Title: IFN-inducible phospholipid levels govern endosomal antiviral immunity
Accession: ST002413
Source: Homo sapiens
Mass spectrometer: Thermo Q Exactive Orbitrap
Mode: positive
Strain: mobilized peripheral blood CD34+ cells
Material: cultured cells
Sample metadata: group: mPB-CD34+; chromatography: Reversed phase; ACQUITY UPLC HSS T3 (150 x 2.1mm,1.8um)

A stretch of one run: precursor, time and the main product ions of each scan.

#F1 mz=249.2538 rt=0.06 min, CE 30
M/Z,int
118.123,32
132.138,100
133.142,8
164.930,4

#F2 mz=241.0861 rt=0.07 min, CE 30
M/Z,int
59.050,3
89.060,3
98.976,100
103.076,6
114.983,6
116.986,44
131.995,5
133.991,3
134.996,14
140.002,13
142.035,3
153.967,3
157.975,7
158.012,19
158.972,16
160.046,13
175.985,19
176.023,5
176.983,21
177.018,3
177.043,4
177.980,8

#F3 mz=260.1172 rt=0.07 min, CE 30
M/Z,int
92.077,7
98.976,100
104.993,5
114.983,6
116.986,44
134.997,17
135.957,6
140.002,10
153.006,4
153.967,6
158.013,17
158.973,20
160.046,9
164.930,5
175.986,12
176.023,14
176.983,37
177.018,5
177.043,9
177.980,7
194.993,10
195.990,4

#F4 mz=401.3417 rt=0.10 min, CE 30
M/Z,int
91.908,72
129.055,84
179.049,90
301.297,100
334.406,78

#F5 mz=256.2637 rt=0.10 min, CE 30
M/Z,int
80.949,20
86.872,15
95.086,21
98.976,62
116.986,28
134.972,19
134.997,24
157.975,21
158.013,56
175.986,60
176.023,100
176.983,24
190.939,18
193.996,27
194.994,44
256.263,49

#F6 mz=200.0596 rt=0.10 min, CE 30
M/Z,int
74.097,7
98.976,82
114.983,45
116.972,38
116.986,45
118.967,17
131.995,16
132.993,12
133.991,10
134.959,8
134.997,17
135.956,25
152.969,9
153.967,32
157.975,19
158.012,6
158.973,42
159.969,11
160.046,7
175.985,69
176.983,100
177.980,32

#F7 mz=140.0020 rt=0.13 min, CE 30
M/Z,int
55.055,3
56.050,18
57.071,8
58.066,100
59.069,3
67.055,3
70.066,9
72.045,2
72.082,36
82.066,3
84.081,24
86.097,4
98.976,3
100.113,2
113.096,4
116.972,5
117.970,3
118.968,2
124.112,5
138.091,4
138.128,5

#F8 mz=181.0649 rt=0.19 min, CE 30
M/Z,int
56.966,3
98.976,100
100.113,2
116.973,12
116.986,54
118.968,5
119.019,4
119.050,2
127.015,4
134.996,16
138.993,6
139.988,6
140.002,5
140.105,6
140.991,6
141.138,3
142.035,7
142.122,5
142.947,2
160.045,9
178.122,3
179.036,3

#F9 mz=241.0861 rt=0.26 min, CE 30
M/Z,int
59.050,3
98.976,100
103.076,5
114.983,6
116.972,8
116.986,49
131.996,3
134.997,19
140.002,16
142.035,2
157.975,7
158.012,23
158.973,15
159.033,3
159.970,3
160.045,11
175.985,18
176.023,11
176.983,23
177.043,4
177.980,13
178.056,4

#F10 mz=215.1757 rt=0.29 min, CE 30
M/Z,int
98.976,100
114.092,27
116.972,19
116.986,51
128.000,13
132.993,15
133.975,20
134.972,29
134.997,16
152.970,12
152.983,20
155.117,15
155.996,14
157.976,17
158.012,16
175.986,57
176.023,18
176.983,41
193.996,17
194.994,89
195.010,16
215.175,32

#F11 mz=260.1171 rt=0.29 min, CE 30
M/Z,int
86.086,3
98.976,100
104.993,8
114.092,3
114.983,8
116.986,45
134.996,11
135.956,7
140.002,8
153.967,3
157.975,4
158.012,21
158.972,20
160.046,5
164.930,10
175.971,4
175.985,14
176.023,12
176.983,23
177.043,10
177.981,6
194.994,9

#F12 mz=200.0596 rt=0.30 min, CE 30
M/Z,int
74.097,6
98.976,96
114.983,48
116.972,38
116.986,38
118.968,22
131.996,18
132.993,14
133.991,10
134.959,7
134.997,19
135.956,30
152.969,9
153.967,30
157.975,18
158.012,8
158.973,47
159.969,9
160.045,6
175.985,68
176.983,100
177.980,32

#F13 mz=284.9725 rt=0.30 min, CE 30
M/Z,int
59.062,64
68.915,52
104.993,72
128.953,100
177.054,72
200.817,71

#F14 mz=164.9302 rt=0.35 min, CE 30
M/Z,int
61.029,31
62.982,10
105.034,13
119.019,33
123.056,19
138.992,12
142.035,100
143.037,15
144.032,11
162.127,14
163.037,9
164.930,42

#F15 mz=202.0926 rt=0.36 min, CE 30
M/Z,int
73.957,7
98.976,84
114.983,45
116.973,18
116.986,42
118.968,20
119.019,7
131.995,8
132.993,15
133.991,13
134.997,15
135.956,30
153.967,36
154.965,6
157.975,7
158.972,41
159.970,11
160.045,10
175.985,26
176.983,100
177.980,37
179.978,6

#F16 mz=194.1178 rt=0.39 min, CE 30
M/Z,int
58.066,29
69.032,16
89.060,52
121.101,19
128.000,22
129.995,15
135.044,33
149.025,18
149.972,20
154.121,29
155.154,41
155.994,22
192.138,17
192.176,19
194.117,100

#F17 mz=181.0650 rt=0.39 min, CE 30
M/Z,int
56.966,3
98.976,100
99.979,4
116.973,11
116.986,51
117.970,4
118.968,4
119.019,4
123.081,3
134.997,15
138.993,4
139.988,5
140.002,5
140.105,6
141.139,2
142.035,8
142.122,3
142.948,3
158.012,4
160.045,10
178.122,4
179.063,3

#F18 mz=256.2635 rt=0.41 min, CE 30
M/Z,int
56.897,17
83.086,25
97.102,20
98.976,100
99.894,17
131.996,17
158.012,60
175.985,74
176.023,99
176.984,27
191.881,21
193.995,19
194.993,93
256.263,47

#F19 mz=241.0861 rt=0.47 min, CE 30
M/Z,int
59.050,3
89.060,3
98.976,100
103.076,4
114.983,6
116.986,52
118.968,3
134.996,14
140.002,14
142.035,3
153.967,5
157.975,7
158.013,17
158.972,12
159.970,3
160.045,12
175.985,21
176.023,7
176.983,28
177.043,4
177.981,10
178.057,5

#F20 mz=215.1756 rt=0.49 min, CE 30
M/Z,int
98.976,100
114.092,26
116.972,20
116.986,27
131.995,15
133.975,14
134.973,17
134.997,11
152.969,15
152.983,10
155.118,20
158.013,11
173.080,10
175.985,54
176.023,23
176.983,43
193.996,26
194.994,73
215.176,38

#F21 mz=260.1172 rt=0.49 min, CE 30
M/Z,int
98.976,100
104.993,5
114.983,9
116.986,53
126.145,4
134.996,16
140.002,15
142.035,4
153.967,9
158.013,27
158.972,17
159.033,4
160.046,14
164.930,7
175.985,10
176.023,19
176.983,37
177.018,7
177.044,9
177.980,5
194.994,16

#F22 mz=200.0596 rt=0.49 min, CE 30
M/Z,int
73.957,6
98.976,99
114.983,49
116.972,41
116.986,47
118.968,20
131.996,20
132.993,15
133.991,11
134.959,7
134.997,19
135.957,27
152.970,9
153.967,30
157.975,20
158.013,8
158.973,46
159.970,9
160.046,8
175.985,70
176.983,100
177.980,34

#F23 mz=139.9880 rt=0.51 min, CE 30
M/Z,int
55.055,3
56.050,18
57.071,7
58.066,100
59.069,3
67.055,3
70.066,9
72.082,39
82.066,2
84.081,27
86.097,5
98.976,5
113.097,3
116.972,7
116.986,3
117.970,4
118.968,2
124.112,5
138.091,4
138.128,4

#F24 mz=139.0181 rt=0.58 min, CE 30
M/Z,int
55.055,4
56.050,17
57.071,7
58.066,100
67.055,2
70.066,10
72.082,40
82.066,2
84.081,24
86.097,4
98.097,2
98.976,6
116.972,9
117.970,3
124.112,3
136.062,2

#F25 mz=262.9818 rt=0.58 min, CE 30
M/Z,int
62.009,8
96.083,10
98.976,100
102.968,13
104.993,22
116.986,42
132.138,94
134.996,24
146.154,12
160.045,23
161.067,11
164.930,21
176.984,19
261.132,11

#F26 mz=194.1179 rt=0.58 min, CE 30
M/Z,int
58.066,25
89.060,75
128.001,39
135.044,31
155.155,39
194.117,100

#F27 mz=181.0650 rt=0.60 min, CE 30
M/Z,int
56.966,4
98.976,100
100.112,2
116.973,7
116.986,48
118.968,5
119.019,3
127.016,2
134.997,16
138.993,8
139.988,5
140.002,4
140.104,4
141.138,3
141.983,3
142.035,7
142.123,3
158.013,3
160.046,10
178.056,4
179.035,3

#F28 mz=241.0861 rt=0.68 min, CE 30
M/Z,int
89.060,3
98.976,100
103.076,6
114.983,6
116.986,50
131.995,3
134.997,19
135.033,3
140.002,11
142.035,4
153.967,6
157.975,6
158.013,22
158.972,12
159.970,4
160.046,12
161.065,3
175.985,18
176.023,9
176.983,23
177.043,4
177.980,11

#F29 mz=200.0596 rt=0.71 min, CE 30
M/Z,int
74.097,6
98.976,96
114.983,46
116.972,43
116.986,46
117.970,6
118.968,17
131.995,16
132.993,15
133.991,9
134.997,15
135.957,28
152.970,6
153.967,30
157.975,19
158.012,6
158.973,44
159.969,9
160.046,9
175.985,64
176.983,100
177.980,36

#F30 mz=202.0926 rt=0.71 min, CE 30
M/Z,int
98.976,85
102.092,6
114.983,53
116.973,17
116.986,44
118.968,25
119.019,9
131.996,7
132.993,17
133.991,13
134.997,13
135.957,27
153.967,41
157.975,7
158.012,6
158.972,47
159.971,8
160.045,6
175.985,26
176.983,100
177.981,41
179.978,6

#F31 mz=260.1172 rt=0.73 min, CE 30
M/Z,int
98.976,100
104.993,5
107.139,4
114.983,6
116.986,51
134.997,17
140.002,9
153.967,6
158.012,20
158.973,20
159.007,5
160.046,12
164.929,10
175.985,13
176.023,15
176.983,31
177.043,10
177.980,5
194.993,17

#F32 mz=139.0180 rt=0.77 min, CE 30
M/Z,int
55.055,3
56.050,17
57.071,6
58.066,100
67.055,3
70.066,10
72.082,35
82.066,2
84.081,21
86.097,4
98.976,5
116.972,8
116.986,3
117.970,4
124.112,4
136.062,2

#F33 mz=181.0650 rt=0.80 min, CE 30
M/Z,int
98.976,100
99.979,3
116.973,11
116.986,55
118.968,6
119.019,5
119.050,2
123.081,2
127.016,3
134.996,14
138.992,2
139.988,6
140.002,3
140.105,3
141.139,3
141.983,2
142.035,8
142.123,3
158.013,3
160.046,9
178.056,3
178.123,2

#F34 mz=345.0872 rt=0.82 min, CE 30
M/Z,int
301.097,1
345.087,100

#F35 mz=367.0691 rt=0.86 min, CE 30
M/Z,int
61.087,35
62.040,43
100.866,38
108.997,46
291.905,57
294.884,43
323.079,100

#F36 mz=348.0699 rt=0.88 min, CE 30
M/Z,int
136.062,3
345.087,100
346.090,54

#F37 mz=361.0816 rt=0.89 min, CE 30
M/Z,int
89.060,2
92.077,3
94.906,2
122.008,2
152.057,13
159.996,2
164.930,3
260.900,3
317.095,2
343.070,13
344.075,4
348.267,2
361.082,100

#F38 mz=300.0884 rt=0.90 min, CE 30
M/Z,int
76.973,32
92.078,62
102.092,100
103.900,28
114.037,32
136.931,43
154.942,65
172.952,73
214.939,38
218.224,33
254.953,55
256.262,44

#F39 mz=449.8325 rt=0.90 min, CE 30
M/Z,int
64.999,14
88.944,15
89.061,20
92.077,19
179.040,39
181.037,41
200.804,21
270.891,76
271.889,100
272.886,46
289.901,23
309.993,16

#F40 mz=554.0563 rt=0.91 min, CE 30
M/Z,int
71.038,18
73.035,12
81.074,4
88.064,14
90.061,9
177.043,63
179.041,100
181.037,34
261.312,4
285.046,13
287.043,10
330.299,5
338.050,8
340.047,8
342.044,5

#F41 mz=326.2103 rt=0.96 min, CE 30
M/Z,int
164.930,100
186.912,3
266.878,13
283.070,4

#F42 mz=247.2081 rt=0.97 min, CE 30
M/Z,int
80.948,100
82.946,49
104.993,87
105.996,2
164.930,12
186.912,26
186.995,3
204.922,7

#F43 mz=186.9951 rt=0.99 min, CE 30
M/Z,int
104.993,100
105.996,3

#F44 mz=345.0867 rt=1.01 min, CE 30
M/Z,int
80.949,100
82.946,34
96.922,79
98.920,46
104.993,65
120.966,12
162.951,5
164.930,22
180.904,11
186.912,44
186.995,6
202.886,31
204.923,15
220.896,22
244.870,23
244.954,7
246.867,14
246.951,4
260.844,4
262.981,4
284.890,6
288.860,17

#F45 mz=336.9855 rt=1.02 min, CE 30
M/Z,int
80.948,2
90.977,12
104.993,100
105.996,3
172.980,11
186.912,7
186.995,34
187.998,2
204.922,2

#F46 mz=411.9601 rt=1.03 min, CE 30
M/Z,int
80.949,27
82.946,21
104.993,100
105.996,4
162.951,2
164.948,2
186.912,10
186.995,37
187.999,3
244.954,4
246.951,4
268.915,7
268.998,2

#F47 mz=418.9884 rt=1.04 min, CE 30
M/Z,int
90.977,9
104.993,100
105.996,3
172.980,11
186.995,49
187.999,3
254.983,2
268.998,3

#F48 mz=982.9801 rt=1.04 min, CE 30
M/Z,int
80.949,4
104.993,25
186.995,50
187.998,2
202.969,3
244.954,36
246.951,12
268.918,3
268.998,100
270.002,7
284.972,4
326.957,3
350.918,6
351.002,6
408.960,16
410.957,6
433.004,14
490.962,8
492.960,2
515.007,3

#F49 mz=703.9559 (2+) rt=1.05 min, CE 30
M/Z,int
98.920,4
104.993,55
120.967,8
128.954,81
186.995,81
202.969,14
244.954,28
246.951,12
254.983,9
260.928,12
262.925,5
268.998,100
270.001,7
284.972,17
292.960,65
293.963,5
350.919,8
374.962,9
408.959,8
433.005,10
490.962,6
514.923,4

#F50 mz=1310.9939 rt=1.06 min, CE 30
M/Z,int
104.993,21
186.996,41
202.969,8
244.954,17
246.952,6
268.998,100
270.002,6
284.972,15
350.918,4
351.002,7
408.961,12
410.955,4
433.005,24
434.008,3
448.977,4
490.963,16
492.964,4
514.926,4
515.008,17
572.965,3
596.933,4
597.001,3

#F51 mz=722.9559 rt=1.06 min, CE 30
M/Z,int
80.948,6
104.993,89
120.966,5
128.953,3
172.979,3
186.995,100
187.998,5
202.969,5
226.987,4
228.983,6
244.954,21
246.951,7
254.982,9
268.916,6
268.998,97
270.002,9
284.972,6
350.918,12
351.001,4
432.923,3
433.005,7
596.926,4

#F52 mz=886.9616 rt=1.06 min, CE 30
M/Z,int
80.948,2
104.993,43
120.967,5
136.940,2
186.995,71
187.999,3
202.969,8
226.987,2
244.954,14
246.951,4
254.982,6
268.916,2
268.998,100
270.002,8
284.972,11
350.918,5
351.002,5
408.961,4
433.004,13
515.006,4

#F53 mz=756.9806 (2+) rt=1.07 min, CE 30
M/Z,int
104.993,38
120.966,14
186.995,68
187.999,4
202.969,22
244.954,12
246.951,7
254.983,4
260.928,10
262.925,15
268.998,100
270.002,8
284.972,29
286.971,5
344.985,4
350.917,10
408.960,5
432.920,5
433.004,16
514.924,5
515.007,5
596.925,5

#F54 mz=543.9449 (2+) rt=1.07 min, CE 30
M/Z,int
80.948,6
92.076,3
104.993,61
120.966,28
128.954,5
135.003,10
136.940,100
186.995,50
202.969,43
218.943,37
244.955,6
268.915,15
268.999,27
284.972,31
299.009,5
300.947,18
326.873,8
328.870,3
350.918,29
432.920,7
490.878,5
514.922,6

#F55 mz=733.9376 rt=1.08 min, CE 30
M/Z,int
80.949,14
104.993,61
120.966,4
128.954,3
136.940,3
162.951,3
172.980,3
186.995,87
202.969,5
244.870,4
244.954,55
254.983,6
268.916,8
268.998,100
284.972,5
292.959,4
326.873,5
350.918,11
351.002,3
408.961,6
432.923,2
433.005,2

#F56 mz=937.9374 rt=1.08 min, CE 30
M/Z,int
104.993,36
120.966,22
128.954,6
136.940,4
186.995,65
202.969,43
244.955,10
254.982,3
268.918,4
268.998,100
270.002,4
284.887,4
284.973,86
292.959,10
350.918,9
351.002,5
366.893,8
366.975,7
408.960,4
432.920,4
433.005,18
448.978,12

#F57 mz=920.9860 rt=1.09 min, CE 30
M/Z,int
96.922,5
98.920,4
104.993,47
120.967,12
186.995,70
187.999,4
202.970,17
244.954,7
254.983,6
260.928,5
262.925,8
268.998,100
270.002,9
284.972,27
286.972,4
344.986,4
350.918,7
351.003,7
366.892,6
433.004,13
514.930,4
515.010,7

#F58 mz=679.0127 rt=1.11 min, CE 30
M/Z,int
104.993,47
186.995,88
187.999,4
268.916,15
268.998,100
270.002,7
350.918,12
351.001,2

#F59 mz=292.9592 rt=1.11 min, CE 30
M/Z,int
104.993,6
128.954,100

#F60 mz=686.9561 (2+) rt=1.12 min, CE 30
M/Z,int
104.993,41
120.967,9
128.954,100
136.940,7
186.995,38
202.968,16
226.988,6
268.916,6
268.998,30
278.944,8
284.888,4
284.973,9
292.960,77
350.918,20
366.892,8
374.962,10
432.919,8
456.961,5
514.848,4
514.922,13
596.928,14
678.932,7

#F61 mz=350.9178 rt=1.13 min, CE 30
M/Z,int
104.993,100
105.996,3
186.912,28
186.995,44
187.999,2
204.923,4
268.915,8

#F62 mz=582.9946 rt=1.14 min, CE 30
M/Z,int
90.977,4
104.993,84
105.996,2
128.953,9
172.980,11
186.912,4
186.995,100
187.999,4
254.983,15
268.915,17
268.998,44
270.002,3
292.958,2
350.916,7

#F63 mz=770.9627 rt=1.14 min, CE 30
M/Z,int
54.934,4
62.983,8
63.905,5
104.993,47
112.990,5
128.954,100
144.927,5
184.055,6
186.995,24
194.887,5
246.072,5
268.999,9
292.960,48
297.184,5
314.366,5
374.963,7
387.675,6
528.526,7
